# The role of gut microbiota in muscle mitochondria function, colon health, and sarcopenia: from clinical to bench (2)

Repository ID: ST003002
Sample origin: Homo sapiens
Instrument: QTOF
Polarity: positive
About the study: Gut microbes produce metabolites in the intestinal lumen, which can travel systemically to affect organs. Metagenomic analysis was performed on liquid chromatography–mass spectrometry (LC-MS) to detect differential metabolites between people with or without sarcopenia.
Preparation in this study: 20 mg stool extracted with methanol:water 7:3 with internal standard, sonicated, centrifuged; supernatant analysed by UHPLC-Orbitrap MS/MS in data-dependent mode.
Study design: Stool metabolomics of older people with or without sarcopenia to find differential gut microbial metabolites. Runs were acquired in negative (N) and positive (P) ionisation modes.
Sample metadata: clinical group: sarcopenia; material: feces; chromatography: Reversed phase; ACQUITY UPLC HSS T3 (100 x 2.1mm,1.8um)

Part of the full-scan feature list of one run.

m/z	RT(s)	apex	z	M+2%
104.993	749	8.0e2	-	-
180.978	750	1.7e3	-	-
107.070	750	5.6e2	-	-
262.981	750	4.9e2	-	-
100.076	750	3.6e2	-	-
177.947	752	3.6e2	-	-
82.998	753	3.4e2	-	-
107.967	753	4.4e2	-	-
175.028	753	3.7e2	-	-
259.939	753	3.2e2	-	-
157.974	754	6.1e2	-	-
71.953	754	3.4e2	-	-
159.992	757	4.3e2	-	-
102.969	757	3.6e2	-	-
183.953	757	2.4e2	-	-
74.932	758	3.7e2	-	-
71.953	758	3.2e2	-	-
98.962	759	3.7e2	-	-
194.963	766	4.6e2	-	-
177.948	768	1.7e3	-	-
108.451	770	2.9e2	-	-
218.974	770	4.4e2	-	-
142.938	772	4.5e2	-	-
81.938	773	3.0e2	-	-
171.982	775	2.8e2	-	-
116.437	777	5.8e2	-	-
190.943	777	2.7e2	-	-
96.962	777	2.8e2	-	-
87.938	778	6.8e2	-	-
108.451	778	2.8e2	-	-
86.061	779	4.0e2	-	-
90.936	780	4.3e2	-	-
81.938	781	4.4e2	-	-
78.023	781	3.8e2	-	-
144.982	782	9.0e2	-	-
218.974	782	2.7e2	-	-
96.961	783	3.1e2	-	-
99.924	784	3.7e2	-	-
107.967	785	3.4e2	-	-
115.950	785	3.4e2	-	-
160.949	786	2.5e2	-	-
56.966	787	2.7e2	-	-
85.943	790	3.2e2	-	-
71.930	791	2.9e2	-	-
100.076	791	3.7e2	-	-
91.015	792	3.4e2	-	-
194.963	792	3.3e2	-	-
146.978	793	4.8e2	-	-
115.955	794	4.6e2	-	-
81.938	795	3.9e2	-	-
116.928	797	2.9e2	-	-
194.962	797	3.1e2	-	-
131.974	798	2.5e2	-	-
99.924	799	3.9e2	-	-
86.061	799	3.3e2	-	-
100.972	800	2.9e2	-	-
159.032	800	2.9e2	-	-
130.966	801	3.9e2	-	-
116.928	804	2.7e2	-	-
131.973	805	3.5e2	-	-
116.437	805	3.5e2	-	-
104.959	805	3.3e2	-	-
145.966	807	3.5e2	-	-
100.076	808	3.5e2	-	-
118.910	808	2.8e2	-	-
116.927	810	3.7e2	-	-
55.934	811	2.9e2	-	-
100.973	813	3.7e2	-	-
240.987	813	3.0e2	-	-
338.967	813	2.8e2	-	-
131.974	813	3.0e2	-	-
175.965	815	2.3e2	-	-
99.925	815	3.7e2	-	-
183.953	816	3.5e2	-	-
118.910	816	3.3e2	-	-
86.061	816	4.2e2	-	-
101.008	819	3.5e2	-	-
234.019	819	2.4e2	-	-
87.938	822	3.5e2	-	-
194.963	822	2.4e2	-	-
131.974	823	3.5e2	-	-
99.924	823	2.9e2	-	-
371.941	824	3.7e2	-	-
170.982	825	2.9e2	-	-
193.973	831	3.2e2	-	-
159.032	832	3.6e2	-	-
84.000	834	2.6e2	-	-
90.948	834	3.1e2	-	-
